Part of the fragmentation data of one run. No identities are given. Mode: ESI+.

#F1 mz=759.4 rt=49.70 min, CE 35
peak_list <- data.frame(Mz = c(519.3, 481.2, 691.5, 597.4, 520.4),
  int = c(999, 593, 80, 17, 11))

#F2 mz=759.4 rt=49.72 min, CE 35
peak_list <- data.frame(Mz = c(519.3, 481.3, 691.4, 597.5),
  int = c(999, 672, 90, 12))

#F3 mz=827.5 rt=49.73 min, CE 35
peak_list <- data.frame(Mz = c(535.3, 533.3, 757.4, 465.3, 665.5, 315.3, 536.3, 661.4, 647.4, 729.5, 371.4),
  int = c(999, 619, 72, 49, 26, 23, 21, 14, 13, 11, 10))

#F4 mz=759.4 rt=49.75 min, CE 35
peak_list <- data.frame(Mz = c(519.3, 481.2, 691.5, 597.4),
  int = c(999, 925, 91, 19))

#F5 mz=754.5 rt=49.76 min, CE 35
peak_list <- data.frame(Mz = c(557.3, 539.4, 701.4, 575.4, 495.3, 719.4, 489.4, 529.4, 297.2, 335.3, 501.2, 633.1, 447.2, 471.5, 718.8, 483.5, 465.1, 499.4),
  int = c(999, 273, 208, 196, 153, 141, 131, 81, 79, 68, 49, 47, 43, 40, 37, 34, 33, 32))

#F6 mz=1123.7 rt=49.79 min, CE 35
peak_list <- data.frame(Mz = c(1065.6, 1105.7, 994.7, 1037.7, 1095.7, 1066.7, 863.5, 898.6, 948.7, 1061.7, 1106.6),
  int = c(999, 248, 68, 41, 35, 31, 29, 16, 15, 14, 12))

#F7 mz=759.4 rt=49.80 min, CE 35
peak_list <- data.frame(Mz = c(481.2, 519.3, 691.4, 597.4),
  int = c(999, 795, 83, 15))

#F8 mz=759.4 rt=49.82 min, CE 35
peak_list <- data.frame(Mz = c(481.2, 519.3, 691.5, 597.3),
  int = c(999, 720, 71, 21))

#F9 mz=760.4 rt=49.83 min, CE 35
peak_list <- data.frame(Mz = c(481.3, 519.3, 482.3, 520.3, 692.5, 691.4, 597.4, 598.4),
  int = c(999, 583, 403, 339, 53, 35, 13, 11))

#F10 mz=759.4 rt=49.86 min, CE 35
peak_list <- data.frame(Mz = c(481.3, 519.3, 691.4, 597.4),
  int = c(999, 643, 98, 17))

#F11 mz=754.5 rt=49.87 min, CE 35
peak_list <- data.frame(Mz = c(557.4, 539.4, 495.3, 701.4, 489.4, 575.5, 719.4, 501.3, 297.3, 718.6, 529.4, 471.4, 507.4, 666.0, 483.5, 513.0, 736.2, 335.2),
  int = c(999, 285, 270, 259, 169, 153, 146, 111, 105, 76, 68, 67, 58, 48, 48, 47, 45, 42))

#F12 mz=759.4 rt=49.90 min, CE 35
peak_list <- data.frame(Mz = c(481.2, 519.3, 691.4, 597.5),
  int = c(999, 628, 107, 22))

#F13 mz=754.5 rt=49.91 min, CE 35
peak_list <- data.frame(Mz = c(557.4, 539.4, 489.3, 501.2, 718.9, 495.3, 575.2, 297.3, 701.4, 529.5, 719.5, 335.2, 686.2, 736.2, 465.3, 633.8, 507.4, 437.6),
  int = c(999, 388, 314, 259, 236, 233, 183, 123, 118, 100, 89, 81, 76, 73, 69, 55, 54, 52))

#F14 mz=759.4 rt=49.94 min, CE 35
peak_list <- data.frame(Mz = c(481.2, 519.3, 691.4, 597.3, 741.4),
  int = c(999, 645, 164, 16, 11))

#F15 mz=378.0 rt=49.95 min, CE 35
peak_list <- data.frame(Mz = c(310.0),
  int = c(999))

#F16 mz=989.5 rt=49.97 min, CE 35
peak_list <- data.frame(Mz = c(681.3, 711.4, 827.5, 519.3, 549.3, 405.2, 682.3, 347.2),
  int = c(999, 491, 144, 112, 68, 30, 21, 15))

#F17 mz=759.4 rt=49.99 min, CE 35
peak_list <- data.frame(Mz = c(481.3, 519.3, 691.5, 741.5, 597.5, 669.4),
  int = c(999, 641, 150, 27, 14, 13))

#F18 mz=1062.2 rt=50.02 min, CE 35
peak_list <- data.frame(Mz = c(948.7, 949.7, 722.7, 976.6, 705.4, 852.6, 750.8, 862.6, 1044.8, 1043.6, 853.6, 821.6, 706.8, 1016.7, 544.4, 864.0, 515.6, 836.4),
  int = c(999, 589, 374, 340, 301, 285, 271, 185, 153, 153, 135, 123, 113, 111, 100, 93, 83, 83))

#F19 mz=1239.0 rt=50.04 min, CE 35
peak_list <- data.frame(Mz = c(1082.5, 1174.4, 1180.4, 898.7, 1081.5, 1122.7, 897.3, 1222.6, 1140.2, 1026.7, 1206.7, 663.6, 829.8, 812.9, 628.7, 810.7, 1166.3, 613.3),
  int = c(999, 204, 203, 191, 169, 160, 141, 132, 120, 120, 115, 101, 62, 60, 51, 48, 45, 45))

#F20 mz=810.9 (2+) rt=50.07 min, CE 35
peak_list <- data.frame(Mz = c(736.4, 680.1, 737.0, 788.1, 1164.5, 666.1, 1165.6, 722.4, 793.2, 1221.6, 1065.5, 723.1, 1222.6, 681.1, 994.4, 801.8, 1066.5, 727.8),
  int = c(999, 767, 693, 271, 249, 223, 144, 133, 130, 121, 118, 107, 74, 63, 62, 56, 56, 55))

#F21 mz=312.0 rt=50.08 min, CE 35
peak_list <- data.frame(Mz = c(284.1, 246.1, 269.9, 248.0, 204.0, 283.3, 247.1, 206.0, 177.0, 211.2, 210.1, 209.1, 249.2, 179.0, 241.9, 182.0, 245.2, 227.0),
  int = c(999, 605, 571, 318, 217, 137, 137, 102, 73, 58, 56, 48, 44, 37, 36, 31, 31, 30))

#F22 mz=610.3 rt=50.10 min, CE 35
peak_list <- data.frame(Mz = c(448.2, 397.3, 449.2, 398.3, 577.3, 195.1, 436.2, 365.3, 578.3, 368.2, 236.2, 366.3, 437.3, 592.2, 369.2, 174.1, 224.1, 434.2),
  int = c(999, 932, 340, 298, 204, 151, 130, 117, 115, 102, 74, 51, 42, 41, 32, 30, 28, 27))

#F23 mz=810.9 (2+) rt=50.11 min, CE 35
peak_list <- data.frame(Mz = c(736.6, 680.0, 1164.5, 788.1, 722.6, 666.1, 1165.5, 1065.5, 737.5, 793.2, 1221.6, 681.0, 727.7, 994.4, 801.6, 1066.5, 1222.6, 308.2),
  int = c(999, 557, 188, 178, 135, 134, 101, 92, 78, 74, 72, 45, 44, 38, 36, 36, 35, 26))

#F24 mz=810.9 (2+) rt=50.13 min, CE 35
peak_list <- data.frame(Mz = c(736.4, 737.0, 679.9, 680.5, 788.2, 1164.5, 722.4, 1165.5, 665.9, 793.6, 1221.6, 1065.5, 723.1, 666.5, 727.7, 994.4, 1222.6, 1066.5),
  int = c(999, 624, 509, 376, 294, 285, 145, 134, 131, 122, 119, 119, 104, 103, 79, 71, 69, 55))

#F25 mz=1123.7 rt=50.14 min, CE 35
peak_list <- data.frame(Mz = c(1065.7, 1105.6, 994.6, 1037.7, 1095.6, 1066.6, 863.4, 948.6, 898.6, 1061.7),
  int = c(999, 218, 75, 35, 33, 28, 24, 15, 15, 13))

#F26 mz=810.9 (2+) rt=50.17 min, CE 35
peak_list <- data.frame(Mz = c(736.6, 680.1, 788.2, 1164.5, 722.6, 665.8, 737.5, 1165.5, 1065.5, 666.5, 1221.5, 793.3, 727.7, 994.5, 680.9, 1222.5, 801.6, 789.0),
  int = c(999, 497, 216, 161, 152, 107, 97, 94, 91, 75, 75, 69, 52, 46, 45, 42, 40, 26))

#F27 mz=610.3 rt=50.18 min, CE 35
peak_list <- data.frame(Mz = c(448.3, 397.3, 449.3, 398.3, 577.3, 195.1, 436.2, 368.2, 365.3, 578.3, 236.2, 366.3, 437.3, 592.3, 369.3, 434.2, 174.2, 591.3),
  int = c(999, 908, 292, 256, 180, 132, 123, 104, 101, 97, 62, 47, 37, 34, 29, 28, 23, 22))

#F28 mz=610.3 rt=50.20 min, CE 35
peak_list <- data.frame(Mz = c(448.3, 397.3, 449.3, 398.3, 577.3, 195.1, 436.2, 365.3, 368.3, 578.3, 236.1, 366.3, 437.3, 592.3, 434.2, 369.3, 224.1, 174.1),
  int = c(999, 903, 253, 246, 183, 142, 120, 111, 97, 88, 72, 50, 36, 28, 27, 26, 24, 22))

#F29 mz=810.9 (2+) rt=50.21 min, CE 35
peak_list <- data.frame(Mz = c(736.4, 737.0, 679.9, 680.5, 788.1, 1164.5, 722.6, 666.1, 1165.6, 1065.5, 1221.6, 793.6, 727.8, 1222.6, 994.5, 801.7, 1066.5, 792.8),
  int = c(999, 686, 500, 378, 336, 293, 244, 235, 140, 128, 119, 111, 72, 71, 69, 61, 59, 57))

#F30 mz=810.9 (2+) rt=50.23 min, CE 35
peak_list <- data.frame(Mz = c(736.4, 737.0, 679.8, 680.5, 1164.5, 788.1, 722.6, 666.1, 1165.6, 1065.5, 1221.5, 793.6, 727.9, 1222.6, 994.4, 801.7, 1066.4, 308.3),
  int = c(999, 792, 531, 432, 306, 302, 290, 262, 158, 144, 142, 133, 107, 85, 74, 70, 55, 53))

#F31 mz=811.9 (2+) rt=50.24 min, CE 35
peak_list <- data.frame(Mz = c(737.0, 680.5, 788.7, 723.1, 1165.6, 738.0, 666.3, 1166.6, 793.7, 1164.6, 802.2, 681.5, 1222.6, 667.0, 1066.5, 728.1, 794.5, 995.5),
  int = c(999, 525, 204, 127, 127, 125, 88, 77, 67, 64, 62, 59, 57, 54, 52, 50, 40, 34))

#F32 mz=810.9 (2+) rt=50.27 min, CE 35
peak_list <- data.frame(Mz = c(736.6, 680.1, 788.1, 1164.5, 722.7, 666.1, 1165.6, 1221.5, 793.7, 1065.5, 737.4, 801.7, 727.7, 1222.6, 994.5, 1066.5, 680.9, 792.8),
  int = c(999, 572, 208, 182, 158, 148, 89, 81, 79, 77, 69, 47, 47, 44, 40, 38, 36, 29))

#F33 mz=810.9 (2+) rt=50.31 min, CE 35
peak_list <- data.frame(Mz = c(736.4, 680.1, 737.0, 788.1, 1164.5, 666.1, 722.6, 1165.5, 1065.5, 793.2, 1221.5, 727.7, 681.0, 1222.6, 994.4, 1066.6, 801.7, 794.0),
  int = c(999, 806, 751, 281, 277, 226, 208, 155, 131, 130, 118, 108, 82, 75, 66, 65, 56, 44))

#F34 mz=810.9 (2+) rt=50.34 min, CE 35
peak_list <- data.frame(Mz = c(736.6, 680.0, 788.2, 1164.5, 666.1, 737.5, 722.4, 793.2, 1165.5, 1065.5, 1221.6, 723.1, 680.9, 1222.6, 727.6, 994.5, 1066.5, 793.9),
  int = c(999, 590, 184, 182, 124, 99, 99, 93, 89, 78, 71, 59, 56, 52, 43, 42, 41, 33))

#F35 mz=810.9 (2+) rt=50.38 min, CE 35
peak_list <- data.frame(Mz = c(736.6, 679.9, 680.5, 788.1, 1164.5, 666.1, 722.7, 1165.5, 793.2, 1065.5, 1221.6, 727.7, 737.5, 1222.6, 994.4, 1066.5, 801.6, 794.1),
  int = c(999, 333, 226, 192, 176, 148, 131, 93, 81, 79, 67, 53, 49, 42, 41, 33, 32, 26))

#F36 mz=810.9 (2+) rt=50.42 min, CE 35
peak_list <- data.frame(Mz = c(736.4, 737.0, 679.8, 680.5, 1164.5, 722.6, 666.1, 787.8, 1165.6, 788.5, 793.2, 1221.6, 1065.5, 727.7, 1222.6, 994.5, 801.7, 1066.5),
  int = c(999, 676, 507, 417, 276, 246, 231, 167, 152, 149, 126, 122, 110, 80, 63, 62, 61, 59))

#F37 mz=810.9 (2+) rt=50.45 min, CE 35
peak_list <- data.frame(Mz = c(736.6, 679.9, 680.5, 1164.6, 722.6, 787.9, 1165.5, 665.9, 788.5, 1221.6, 1065.5, 666.6, 793.4, 727.8, 1222.6, 994.5, 801.7, 1066.6),
  int = c(999, 328, 220, 171, 142, 98, 93, 86, 81, 76, 74, 64, 57, 48, 44, 40, 35, 34))

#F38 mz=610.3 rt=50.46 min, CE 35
peak_list <- data.frame(Mz = c(448.3, 397.3, 449.3, 398.3, 577.3, 436.2, 195.1, 365.3, 368.2, 578.3, 236.2, 366.3, 592.2, 437.2, 434.2, 174.2, 591.3, 224.2),
  int = c(999, 819, 220, 212, 189, 145, 131, 117, 108, 78, 59, 44, 38, 31, 28, 24, 23, 22))

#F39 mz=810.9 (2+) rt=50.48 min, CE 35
peak_list <- data.frame(Mz = c(736.3, 737.0, 680.1, 1164.6, 666.1, 1165.6, 788.4, 787.8, 722.3, 1065.5, 723.1, 1221.6, 793.2, 1222.6, 994.5, 1066.5, 794.0, 680.9),
  int = c(999, 893, 863, 282, 250, 171, 167, 160, 143, 143, 124, 124, 119, 81, 73, 72, 67, 67))

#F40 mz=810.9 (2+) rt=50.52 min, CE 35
peak_list <- data.frame(Mz = c(736.4, 737.0, 679.9, 680.5, 1164.5, 788.2, 722.7, 666.1, 1165.5, 1221.6, 1065.5, 793.2, 727.7, 1222.6, 994.4, 1066.5, 801.7, 794.0),
  int = c(999, 743, 561, 365, 318, 310, 236, 229, 172, 135, 133, 112, 91, 69, 65, 60, 53, 50))

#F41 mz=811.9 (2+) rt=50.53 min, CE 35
peak_list <- data.frame(Mz = c(736.8, 737.5, 680.3, 788.7, 681.1, 1165.6, 666.5, 722.9, 1166.5, 723.6, 802.3, 1222.6, 1066.5, 1164.6, 793.9, 794.6, 728.5, 789.5),
  int = c(999, 798, 699, 323, 312, 219, 192, 151, 114, 108, 104, 96, 95, 93, 90, 79, 72, 64))

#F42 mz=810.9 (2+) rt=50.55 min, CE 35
peak_list <- data.frame(Mz = c(736.4, 737.1, 679.8, 680.4, 1164.5, 722.6, 666.1, 787.9, 788.6, 1165.6, 793.7, 1221.5, 727.8, 1065.5, 994.5, 1066.5, 801.7, 1222.6),
  int = c(999, 725, 473, 388, 266, 251, 217, 192, 162, 160, 134, 117, 89, 88, 75, 74, 72, 62))

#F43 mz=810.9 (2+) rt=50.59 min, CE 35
peak_list <- data.frame(Mz = c(736.4, 737.0, 679.9, 680.5, 788.1, 1164.5, 666.1, 722.6, 1165.6, 1221.6, 1065.5, 793.6, 727.9, 994.4, 1066.5, 1222.6, 792.8, 801.7),
  int = c(999, 695, 500, 348, 285, 263, 227, 196, 140, 130, 125, 109, 79, 64, 59, 55, 49, 49))

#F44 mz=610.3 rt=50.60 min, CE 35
peak_list <- data.frame(Mz = c(448.2, 397.3, 449.2, 398.3, 577.3, 195.1, 436.2, 365.3, 368.3, 578.3, 236.2, 366.3, 592.3, 437.3, 174.1, 434.2, 224.2, 369.3),
  int = c(999, 848, 243, 218, 199, 136, 134, 111, 102, 73, 63, 44, 35, 30, 26, 26, 23, 22))

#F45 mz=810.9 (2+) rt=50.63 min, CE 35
peak_list <- data.frame(Mz = c(736.6, 680.0, 788.2, 1164.5, 666.1, 737.5, 1165.6, 793.2, 722.4, 1065.4, 723.0, 1221.6, 727.7, 1222.6, 794.0, 680.9, 994.5, 1066.5),
  int = c(999, 525, 177, 176, 131, 113, 109, 97, 82, 80, 69, 59, 56, 51, 42, 42, 42, 40))

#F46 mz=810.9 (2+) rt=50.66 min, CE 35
peak_list <- data.frame(Mz = c(736.6, 680.1, 1164.5, 666.0, 722.6, 787.9, 788.6, 737.5, 793.2, 1165.5, 1065.5, 1221.5, 727.8, 801.7, 681.0, 1222.6, 994.4, 1066.6),
  int = c(999, 493, 163, 119, 115, 107, 98, 91, 86, 81, 71, 68, 48, 42, 41, 37, 34, 30))

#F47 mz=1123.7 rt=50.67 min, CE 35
peak_list <- data.frame(Mz = c(1065.6, 1105.7, 994.6, 1037.6, 1095.6, 1066.7, 863.6, 898.6, 1061.8, 948.7),
  int = c(999, 240, 69, 41, 35, 29, 22, 17, 15, 12))

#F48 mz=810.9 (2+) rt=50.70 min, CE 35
peak_list <- data.frame(Mz = c(736.6, 680.1, 1164.5, 788.1, 722.7, 666.1, 1165.6, 1221.5, 793.2, 1065.4, 728.0, 1066.5, 1222.6, 681.0, 994.5, 801.8, 794.1, 308.2),
  int = c(999, 507, 170, 156, 134, 133, 94, 81, 75, 70, 40, 39, 36, 36, 31, 29, 29, 21))

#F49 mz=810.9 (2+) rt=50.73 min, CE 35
peak_list <- data.frame(Mz = c(736.4, 680.0, 737.0, 1164.5, 788.1, 722.7, 666.1, 1165.6, 1065.4, 793.3, 1221.5, 681.0, 727.7, 994.4, 1222.5, 801.8, 1066.6, 794.0),
  int = c(999, 852, 670, 289, 258, 230, 186, 164, 132, 132, 95, 85, 73, 70, 67, 67, 61, 49))

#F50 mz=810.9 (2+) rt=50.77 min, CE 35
peak_list <- data.frame(Mz = c(736.4, 680.1, 737.0, 1164.5, 666.1, 787.9, 1165.6, 788.5, 793.2, 722.4, 1065.5, 1221.6, 723.0, 727.7, 994.5, 1222.6, 1066.5, 680.9),
  int = c(999, 867, 687, 281, 232, 186, 148, 139, 138, 138, 134, 114, 112, 81, 74, 67, 60, 53))

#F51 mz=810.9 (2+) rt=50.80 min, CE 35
peak_list <- data.frame(Mz = c(736.6, 679.9, 680.5, 788.1, 1164.5, 722.7, 666.1, 1165.6, 793.3, 1221.6, 1065.5, 727.7, 737.4, 1222.6, 994.5, 1066.5, 801.5, 794.0),
  int = c(999, 314, 240, 184, 172, 147, 147, 92, 90, 83, 77, 60, 55, 42, 36, 35, 29, 27))

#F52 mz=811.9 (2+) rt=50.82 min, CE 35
peak_list <- data.frame(Mz = c(736.8, 737.5, 680.3, 681.0, 788.6, 666.5, 1165.6, 722.9, 1164.7, 1166.5, 1222.6, 793.8, 802.2, 1066.5, 723.6, 728.2, 1223.6, 794.5),
  int = c(999, 582, 508, 267, 267, 192, 173, 123, 114, 97, 95, 94, 85, 78, 71, 58, 51, 48))

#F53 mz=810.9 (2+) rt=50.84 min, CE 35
peak_list <- data.frame(Mz = c(736.4, 737.0, 679.9, 680.5, 1164.5, 787.9, 665.9, 788.6, 722.4, 1065.5, 1221.6, 1165.6, 723.0, 793.2, 666.6, 727.8, 1222.6, 793.9),
  int = c(999, 675, 526, 369, 283, 183, 151, 148, 135, 133, 132, 130, 123, 110, 95, 93, 79, 63))

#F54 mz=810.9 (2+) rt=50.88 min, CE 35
peak_list <- data.frame(Mz = c(736.6, 680.1, 1164.6, 788.2, 666.1, 722.6, 1065.5, 1165.6, 737.4, 793.2, 1221.5, 994.5, 681.0, 1066.6, 1222.5, 728.0, 801.6, 794.0),
  int = c(999, 511, 182, 162, 156, 139, 88, 86, 84, 67, 58, 52, 51, 49, 42, 39, 34, 26))

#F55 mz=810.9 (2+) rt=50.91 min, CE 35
peak_list <- data.frame(Mz = c(736.4, 737.0, 679.8, 680.5, 788.1, 1164.5, 666.1, 722.6, 1165.6, 793.2, 1221.6, 1065.5, 1066.5, 727.6, 1222.6, 801.6, 994.5, 308.2),
  int = c(999, 689, 431, 381, 306, 280, 231, 224, 147, 136, 121, 120, 57, 57, 55, 54, 52, 44))

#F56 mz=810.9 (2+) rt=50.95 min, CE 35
peak_list <- data.frame(Mz = c(736.7, 679.9, 680.5, 1164.5, 788.1, 666.1, 722.6, 1165.6, 1065.5, 793.2, 1221.6, 1222.6, 727.7, 994.5, 1066.5, 801.6, 308.3, 793.9),
  int = c(999, 312, 240, 171, 167, 136, 135, 91, 75, 75, 71, 48, 48, 39, 39, 30, 30, 25))

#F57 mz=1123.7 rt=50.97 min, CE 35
peak_list <- data.frame(Mz = c(1065.6, 1105.7, 994.6, 1037.6, 1066.7, 1095.7, 863.4, 1061.7, 898.6, 948.7),
  int = c(999, 254, 83, 46, 39, 36, 28, 17, 16, 13))

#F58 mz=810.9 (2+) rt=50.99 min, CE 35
peak_list <- data.frame(Mz = c(736.6, 679.9, 680.5, 788.1, 1164.5, 722.7, 1165.6, 793.5, 665.9, 1065.5, 1221.6, 666.5, 994.4, 728.2, 1222.6, 1066.5, 801.8, 792.8),
  int = c(999, 323, 233, 175, 166, 135, 95, 78, 76, 75, 70, 64, 42, 40, 39, 37, 33, 22))

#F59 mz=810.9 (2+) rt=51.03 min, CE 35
peak_list <- data.frame(Mz = c(736.4, 680.1, 737.0, 788.1, 1164.5, 722.6, 665.9, 793.6, 1165.5, 666.5, 1065.5, 1221.6, 727.7, 1222.6, 994.5, 681.0, 1066.6, 801.6),
  int = c(999, 839, 776, 282, 280, 222, 155, 132, 125, 124, 122, 117, 97, 74, 67, 64, 63, 58))

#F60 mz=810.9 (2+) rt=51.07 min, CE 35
peak_list <- data.frame(Mz = c(736.5, 679.9, 680.5, 788.1, 1164.5, 666.1, 1165.5, 722.4, 1065.5, 793.6, 1221.6, 723.1, 727.8, 737.5, 994.5, 1222.6, 1066.5, 792.8),
  int = c(999, 333, 238, 186, 178, 149, 88, 88, 80, 77, 75, 64, 57, 51, 43, 37, 36, 29))

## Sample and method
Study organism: Eucommia ulmoides
MS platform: LTQ-FT (Thermo Fisher Scientific)
Sample: tissue: leaf; isolate: KDRI2022_SE33_EU0001; organism: Eucommia ulmoides
Study: Eucommia ulmoides leaf metabolite analysis
